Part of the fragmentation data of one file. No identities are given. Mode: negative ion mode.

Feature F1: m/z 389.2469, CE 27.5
Ion m/z | 53.911 | 80.965 | 173.024 | 212.785 | 367.820
INTENSITY | 100.0 | 96.5 | 90.3 | 92.6 | 90.2

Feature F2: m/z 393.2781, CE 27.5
Ion m/z | 62.031 | 96.961 | 187.844
INTENSITY | 79.9 | 100.0 | 95.9

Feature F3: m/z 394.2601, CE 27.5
Ion m/z | 62.126 | 66.832 | 69.397 | 78.107 | 132.389 | 223.786 | 253.383
INTENSITY | 16.4 | 13.4 | 100.0 | 13.9 | 14.7 | 15.6 | 17.6

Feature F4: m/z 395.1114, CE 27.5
Ion m/z | 57.070 | 59.014 | 71.014 | 73.029 | 86.096 | 89.025 | 101.890 | 136.158 | 163.040 | 215.093 | 354.853
INTENSITY | 29.7 | 100.0 | 45.2 | 65.2 | 29.4 | 34.4 | 30.6 | 30.8 | 71.9 | 67.8 | 35.2

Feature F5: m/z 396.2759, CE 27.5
Ion m/z | 76.919 | 175.788 | 202.041 | 202.200 | 229.204
INTENSITY | 92.4 | 77.6 | 94.0 | 100.0 | 95.0

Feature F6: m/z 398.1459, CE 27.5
Ion m/z | 56.217 | 61.746 | 72.319 | 89.025 | 98.226 | 111.639 | 126.163 | 169.777 | 197.135
INTENSITY | 47.7 | 40.5 | 48.0 | 60.4 | 100.0 | 40.5 | 51.0 | 44.7 | 45.5

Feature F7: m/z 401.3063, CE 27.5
Ion m/z | 53.448 | 69.190 | 69.194 | 101.382 | 105.147 | 118.791 | 180.529 | 190.076 | 201.490 | 357.317 | 401.304
INTENSITY | 11.9 | 71.2 | 28.1 | 12.1 | 11.1 | 11.3 | 12.2 | 12.9 | 12.0 | 100.0 | 49.5

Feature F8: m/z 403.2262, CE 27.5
Ion m/z | 51.911 | 87.881 | 96.960 | 165.177 | 173.106 | 222.829 | 271.227
INTENSITY | 60.9 | 70.1 | 75.6 | 82.3 | 72.7 | 80.1 | 100.0

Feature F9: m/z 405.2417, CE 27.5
Ion m/z | 51.841 | 53.956 | 58.280 | 61.988 | 71.308 | 71.312 | 105.558 | 107.692 | 140.555 | 178.651 | 191.761 | 235.062
INTENSITY | 65.2 | 59.5 | 57.2 | 94.6 | 67.2 | 75.7 | 67.1 | 58.3 | 66.8 | 64.6 | 69.2 | 100.0

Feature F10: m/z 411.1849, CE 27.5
Ion m/z | 96.960 | 411.185
INTENSITY | 100.0 | 90.2

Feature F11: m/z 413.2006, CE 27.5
Ion m/z | 96.960 | 413.201
INTENSITY | 100.0 | 99.3

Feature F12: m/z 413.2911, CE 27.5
Ion m/z | 55.786 | 59.014 | 71.316 | 81.793 | 128.365 | 129.496 | 137.923 | 172.763
INTENSITY | 15.9 | 100.0 | 24.3 | 15.8 | 16.7 | 15.9 | 16.9 | 17.5

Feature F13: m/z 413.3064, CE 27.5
Ion m/z | 50.415 | 59.381 | 62.195 | 69.186 | 69.190 | 79.243 | 98.226 | 163.263 | 167.678 | 168.698 | 229.212 | 382.529 | 413.306
INTENSITY | 1.1 | 1.0 | 1.1 | 2.7 | 6.4 | 1.1 | 1.9 | 1.2 | 1.0 | 1.1 | 1.3 | 1.1 | 100.0

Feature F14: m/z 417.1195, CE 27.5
Ion m/z | 59.014 | 71.014 | 85.030 | 101.024 | 107.014 | 124.017 | 134.037 | 151.004 | 152.012 | 178.999 | 227.035 | 255.030 | 255.160 | 269.046 | 284.033 | 285.040 | 286.048 | 417.117
INTENSITY | 13.5 | 16.0 | 8.1 | 10.3 | 8.4 | 15.5 | 6.7 | 25.5 | 91.4 | 100.0 | 30.7 | 37.2 | 15.0 | 46.7 | 30.8 | 26.0 | 20.7 | 55.6

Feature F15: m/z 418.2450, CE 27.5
Ion m/z | 136.018 | 137.025 | 141.016 | 151.004 | 162.033 | 164.830 | 166.027 | 177.020 | 181.051 | 182.054 | 192.043 | 193.051 | 195.067 | 225.077 | 308.813 | 388.108 | 389.126 | 403.136
INTENSITY | 31.9 | 32.2 | 27.1 | 28.8 | 28.9 | 24.9 | 87.5 | 94.4 | 100.0 | 87.9 | 45.8 | 25.4 | 54.3 | 83.1 | 28.1 | 30.8 | 24.5 | 29.3

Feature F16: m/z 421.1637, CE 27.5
Ion m/z | 59.014 | 69.944 | 71.014 | 71.050 | 215.130 | 351.112 | 421.162
INTENSITY | 24.7 | 8.4 | 11.6 | 10.4 | 12.7 | 9.2 | 100.0

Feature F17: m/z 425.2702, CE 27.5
Ion m/z | 381.281 | 407.259 | 425.270
INTENSITY | 1.5 | 0.7 | 100.0

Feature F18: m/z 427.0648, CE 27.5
Ion m/z | 59.014 | 78.959 | 96.970 | 108.022 | 123.045 | 125.025 | 152.012 | 167.035 | 168.039 | 329.089 | 409.083
INTENSITY | 4.8 | 58.4 | 95.0 | 30.0 | 19.7 | 3.6 | 34.9 | 100.0 | 4.9 | 5.2 | 8.5

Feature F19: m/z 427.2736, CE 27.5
Ion m/z | 53.558 | 61.988 | 66.079 | 69.123 | 77.394 | 82.235 | 94.491 | 102.466
INTENSITY | 81.8 | 95.7 | 89.0 | 86.1 | 84.7 | 100.0 | 86.6 | 80.3

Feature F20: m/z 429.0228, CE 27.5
Ion m/z | 59.014 | 101.010 | 115.025 | 117.005 | 142.000 | 143.997 | 144.999 | 159.015 | 187.010 | 201.026 | 217.006 | 245.001 | 259.016 | 285.013 | 286.010 | 287.011 | 288.011 | 301.027
INTENSITY | 27.7 | 3.2 | 3.5 | 42.9 | 3.3 | 3.6 | 49.8 | 42.5 | 20.7 | 4.9 | 4.5 | 3.3 | 18.3 | 3.2 | 4.4 | 100.0 | 19.5 | 11.9

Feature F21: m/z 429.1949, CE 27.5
Ion m/z | 99.926 | 115.921 | 116.921 | 116.929 | 172.954 | 429.194
INTENSITY | 5.3 | 100.0 | 5.1 | 6.2 | 3.9 | 3.3

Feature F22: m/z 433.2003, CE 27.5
Ion m/z | 61.988 | 78.959 | 81.074 | 152.996 | 209.999 | 271.025 | 300.028 | 301.035 | 318.723 | 433.203
INTENSITY | 42.5 | 62.9 | 35.7 | 90.3 | 38.4 | 59.6 | 96.0 | 100.0 | 45.0 | 51.6

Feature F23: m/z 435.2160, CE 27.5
Ion m/z | 61.989 | 69.062 | 85.879 | 152.996 | 232.739 | 412.728 | 435.219
INTENSITY | 14.1 | 100.0 | 15.3 | 15.6 | 10.9 | 14.4 | 29.0

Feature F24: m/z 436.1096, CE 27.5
Ion m/z | 61.988 | 193.051 | 373.114
INTENSITY | 100.0 | 3.3 | 4.5

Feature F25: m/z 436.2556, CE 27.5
Ion m/z | 59.014 | 61.988 | 373.262
INTENSITY | 4.0 | 100.0 | 9.2

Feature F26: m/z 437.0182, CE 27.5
Ion m/z | 69.049 | 96.960 | 98.956 | 99.926 | 100.934 | 115.921 | 116.929 | 117.035 | 119.050 | 125.025 | 134.038 | 145.030 | 163.040 | 210.971 | 228.981 | 262.965 | 357.007 | 358.010
INTENSITY | 14.7 | 10.0 | 8.2 | 32.0 | 6.2 | 100.0 | 27.0 | 6.5 | 36.4 | 6.5 | 6.5 | 9.1 | 26.2 | 18.8 | 12.7 | 8.7 | 50.3 | 6.4

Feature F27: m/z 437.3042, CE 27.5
Ion m/z | 120.889 | 186.947 | 193.064 | 374.159
INTENSITY | 77.0 | 76.2 | 70.4 | 100.0

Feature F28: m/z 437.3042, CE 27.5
Ion m/z | 71.720 | 93.575 | 131.682 | 135.184 | 147.358 | 152.996 | 202.390 | 212.351 | 278.642
INTENSITY | 77.1 | 74.0 | 72.5 | 69.1 | 72.5 | 70.0 | 100.0 | 80.1 | 79.4

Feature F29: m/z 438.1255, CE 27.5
Ion m/z | 61.988
INTENSITY | 100.0

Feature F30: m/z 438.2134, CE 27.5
Ion m/z | 59.014 | 71.014 | 89.025 | 93.035 | 97.030 | 147.082 | 189.092 | 250.307 | 343.010 | 431.152
INTENSITY | 81.2 | 61.4 | 71.0 | 50.0 | 42.4 | 69.6 | 100.0 | 37.3 | 47.3 | 37.5

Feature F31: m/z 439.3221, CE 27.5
Ion m/z | 99.926 | 101.900 | 422.539 | 439.322
INTENSITY | 1.6 | 0.9 | 1.0 | 100.0

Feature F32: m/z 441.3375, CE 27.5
Ion m/z | 52.658 | 69.553 | 72.854 | 81.062 | 82.734 | 84.599 | 85.494 | 97.366 | 98.218 | 99.335 | 146.785 | 224.503 | 401.322 | 441.338
INTENSITY | 1.3 | 8.7 | 1.5 | 2.1 | 1.5 | 1.5 | 1.6 | 1.4 | 1.8 | 1.3 | 1.3 | 1.3 | 1.4 | 100.0

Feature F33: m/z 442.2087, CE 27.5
Ion m/z | 59.014 | 84.009 | 237.150 | 322.043
INTENSITY | 17.4 | 21.0 | 100.0 | 18.1

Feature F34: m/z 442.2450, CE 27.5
Ion m/z | 104.020 | 161.046 | 362.264
INTENSITY | 45.1 | 100.0 | 46.1

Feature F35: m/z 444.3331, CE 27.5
Ion m/z | 67.011 | 71.095 | 71.100 | 81.034 | 81.997 | 111.944 | 125.025 | 165.092 | 195.066 | 209.082 | 263.130 | 270.231 | 323.912 | 335.349 | 388.945
INTENSITY | 4.7 | 7.8 | 3.7 | 6.5 | 4.9 | 4.4 | 4.6 | 29.8 | 19.8 | 100.0 | 8.0 | 5.1 | 5.9 | 4.5 | 4.4

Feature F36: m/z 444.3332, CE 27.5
Ion m/z | 119.954 | 165.092 | 195.066 | 209.082 | 263.130 | 269.046 | 276.821
INTENSITY | 6.0 | 22.8 | 8.6 | 100.0 | 13.2 | 7.6 | 7.0

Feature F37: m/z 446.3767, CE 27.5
Ion m/z | 78.872 | 142.990 | 161.863 | 163.077 | 183.182 | 233.080 | 300.199 | 446.377
INTENSITY | 4.4 | 4.6 | 5.1 | 62.8 | 4.6 | 5.0 | 5.4 | 100.0

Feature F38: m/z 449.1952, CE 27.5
Ion m/z | 59.014 | 61.988 | 87.993 | 249.151 | 251.165 | 383.902 | 443.801
INTENSITY | 42.3 | 33.7 | 22.0 | 59.0 | 100.0 | 23.1 | 26.5

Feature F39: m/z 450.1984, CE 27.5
Ion m/z | 59.014 | 60.017 | 61.988 | 71.014 | 89.024 | 187.077 | 188.080 | 191.056 | 232.107 | 275.093 | 276.096
INTENSITY | 29.7 | 3.1 | 100.0 | 4.8 | 3.7 | 3.3 | 3.9 | 3.7 | 3.4 | 4.8 | 11.0

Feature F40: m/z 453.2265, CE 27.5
Ion m/z | 59.014 | 75.051 | 96.960 | 149.061 | 161.045 | 199.134 | 209.082 | 226.061 | 243.124 | 255.104 | 268.755 | 453.225
INTENSITY | 82.8 | 13.8 | 28.8 | 33.7 | 14.9 | 31.5 | 57.9 | 13.3 | 29.2 | 17.6 | 12.7 | 100.0

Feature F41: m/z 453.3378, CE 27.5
Ion m/z | 364.420 | 410.242 | 453.337
INTENSITY | 0.5 | 0.5 | 100.0

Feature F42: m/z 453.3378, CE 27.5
Ion m/z | 435.328 | 453.337
INTENSITY | 0.5 | 100.0

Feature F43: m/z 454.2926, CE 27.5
Ion m/z | 61.988
INTENSITY | 100.0

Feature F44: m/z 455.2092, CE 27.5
Ion m/z | 78.959 | 99.045 | 152.995 | 160.842 | 162.840 | 227.202 | 228.205 | 310.085 | 311.093 | 312.096 | 325.108 | 326.116 | 327.121 | 341.139 | 342.143 | 358.142 | 373.166 | 374.170
INTENSITY | 6.3 | 3.9 | 9.1 | 3.4 | 12.1 | 89.4 | 4.3 | 5.6 | 100.0 | 9.0 | 5.3 | 55.0 | 5.3 | 74.8 | 9.2 | 13.0 | 53.1 | 6.3

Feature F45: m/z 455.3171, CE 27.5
Ion m/z | 66.042 | 85.030 | 231.024 | 370.384 | 455.313
INTENSITY | 3.6 | 9.2 | 3.9 | 4.4 | 100.0

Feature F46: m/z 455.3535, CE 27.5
Ion m/z | 77.105 | 98.226 | 228.824 | 455.353
INTENSITY | 0.8 | 1.8 | 1.0 | 100.0

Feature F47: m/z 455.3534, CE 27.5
Ion m/z | 109.066 | 411.327 | 455.353
INTENSITY | 0.8 | 1.1 | 100.0

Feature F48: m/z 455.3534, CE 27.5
Ion m/z | 59.825 | 70.143 | 80.886 | 100.366 | 112.171 | 138.411 | 238.630 | 455.353
INTENSITY | 2.9 | 12.0 | 3.1 | 3.0 | 3.4 | 3.5 | 3.2 | 100.0

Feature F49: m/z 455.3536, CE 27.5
Ion m/z | 59.014 | 455.354
INTENSITY | 0.5 | 100.0

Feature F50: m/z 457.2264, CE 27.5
Ion m/z | 99.926 | 115.921 | 116.921 | 116.929
INTENSITY | 6.1 | 100.0 | 3.9 | 7.3

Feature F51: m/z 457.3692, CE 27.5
Ion m/z | 51.983 | 54.028 | 63.215 | 69.172 | 69.176 | 106.542 | 167.533 | 446.615 | 457.368
INTENSITY | 13.7 | 14.3 | 14.1 | 100.0 | 40.5 | 14.2 | 15.0 | 15.7 | 70.7

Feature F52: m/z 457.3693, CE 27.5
Ion m/z | 60.098 | 61.796 | 69.393 | 69.398 | 105.511 | 109.066 | 183.621 | 457.370
INTENSITY | 1.2 | 1.2 | 5.7 | 4.9 | 1.3 | 1.9 | 1.3 | 100.0

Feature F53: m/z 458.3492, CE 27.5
Ion m/z | 50.125 | 70.605 | 116.765 | 122.221 | 165.412 | 205.540 | 209.083 | 345.022 | 364.532
INTENSITY | 32.6 | 100.0 | 28.1 | 37.1 | 30.2 | 39.9 | 38.9 | 32.0 | 34.3

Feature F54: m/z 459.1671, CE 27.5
Ion m/z | 59.014 | 289.088 | 307.062 | 307.098 | 308.101 | 309.077 | 322.084 | 323.056 | 324.064 | 337.071 | 337.108 | 338.077 | 338.113 | 339.088 | 352.094 | 353.104 | 367.119 | 399.144
INTENSITY | 89.5 | 5.8 | 34.9 | 100.0 | 9.7 | 17.2 | 15.5 | 5.0 | 7.1 | 19.1 | 99.4 | 11.8 | 8.9 | 5.3 | 9.6 | 10.7 | 14.4 | 16.1

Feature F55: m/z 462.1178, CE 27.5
Ion m/z | 59.014 | 71.014 | 89.025 | 90.028 | 181.973 | 190.824 | 293.089 | 321.864 | 462.115
INTENSITY | 18.1 | 22.2 | 28.0 | 14.7 | 14.4 | 13.8 | 29.6 | 15.9 | 100.0

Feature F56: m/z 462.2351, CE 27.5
Ion m/z | 59.014 | 61.988 | 75.909 | 78.959 | 109.020 | 130.921 | 152.996 | 171.086 | 191.057 | 221.879 | 271.026 | 285.880 | 300.028 | 357.693
INTENSITY | 5.1 | 100.0 | 4.1 | 3.7 | 3.9 | 4.0 | 5.4 | 3.9 | 4.2 | 3.6 | 6.0 | 4.0 | 6.9 | 3.9

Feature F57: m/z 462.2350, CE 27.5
Ion m/z | 59.014 | 61.988 | 271.024 | 300.027 | 301.036
INTENSITY | 5.0 | 100.0 | 6.0 | 10.4 | 3.3

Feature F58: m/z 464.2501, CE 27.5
Ion m/z | 59.014 | 61.988 | 301.032
INTENSITY | 8.3 | 100.0 | 4.4

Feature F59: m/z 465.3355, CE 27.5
Ion m/z | 62.349 | 62.478 | 68.155 | 70.369 | 71.003 | 174.432 | 181.186 | 196.875
INTENSITY | 50.5 | 56.8 | 67.4 | 56.7 | 100.0 | 55.4 | 54.2 | 60.7

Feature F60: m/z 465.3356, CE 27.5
Ion m/z | 55.698 | 59.079 | 70.605 | 70.608 | 79.443 | 87.402 | 98.823 | 294.759 | 349.458
INTENSITY | 53.1 | 48.7 | 92.2 | 100.0 | 62.0 | 57.8 | 62.3 | 51.8 | 61.4

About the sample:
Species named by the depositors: Schisandra chinensis
Mass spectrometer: Q Exactive
Dataset: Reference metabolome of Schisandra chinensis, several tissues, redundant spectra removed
